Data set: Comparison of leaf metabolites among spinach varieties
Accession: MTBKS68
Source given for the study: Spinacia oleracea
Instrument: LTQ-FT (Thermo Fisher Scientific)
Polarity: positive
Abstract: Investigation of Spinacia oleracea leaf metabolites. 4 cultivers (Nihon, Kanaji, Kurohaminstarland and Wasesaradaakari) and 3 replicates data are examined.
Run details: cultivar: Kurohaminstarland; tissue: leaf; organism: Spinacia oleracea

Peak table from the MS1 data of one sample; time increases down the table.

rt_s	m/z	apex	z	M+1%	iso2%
3159	608.268	4.5e3	-	-	-
3161	1084.688	7.8e3	-	-	-
3161	810.399	5.6e3	-	-	-
3163	553.595	9.0e3	-	-	-
3163	728.522	4.9e3	-	-	-
3165	1121.640	9.8e3	-	-	-
3165	1288.171	8.3e3	-	-	-
3165	1106.670	7.1e3	-	-	-
3165	610.209	4.9e3	-	-	-
3167	764.531	6.4e3	-	-	-
3167	684.077	5.9e3	-	-	-
3167	304.644	4.2e3	-	-	-
3167	117.590	3.2e3	-	-	-
3169	741.525	5.8e3	-	-	-
3169	394.337	4.9e3	-	-	-
3171	1103.699	4.1e3	-	-	-
3171	610.304	2.7e3	-	-	-
3175	601.425	1.0e4	-	-	-
3175	610.268	5.1e3	-	-	-
3179	188.019	9.1e3	-	-	-
3179	1123.712	7.7e3	-	-	-
3179	1201.767	5.7e3	-	-	-
3179	117.590	4.6e3	-	-	-
3180	280.248	6.0e3	-	-	-
3187	378.029	1.8e4	1	19	-
3187	607.274	7.8e3	-	-	-
3187	1218.774	7.4e3	-	-	-
3187	984.352	6.2e3	-	-	-
3187	1120.730	6.2e3	-	-	-
3187	394.321	5.5e3	-	-	-
3189	639.402	2.6e4	1	43	-
3190	1225.693	1.3e4	1	96	-
3190	352.244	7.4e3	-	-	-
3192	599.428	2.6e4	-	-	-
3192	602.420	1.7e4	-	-	-
3192	655.376	1.6e4	1	56	-
3192	617.400	1.4e4	-	-	-
3192	299.701	9.8e3	2	48	-
3192	618.434	5.8e3	-	-	-
3192	308.705	3.5e3	-	-	-
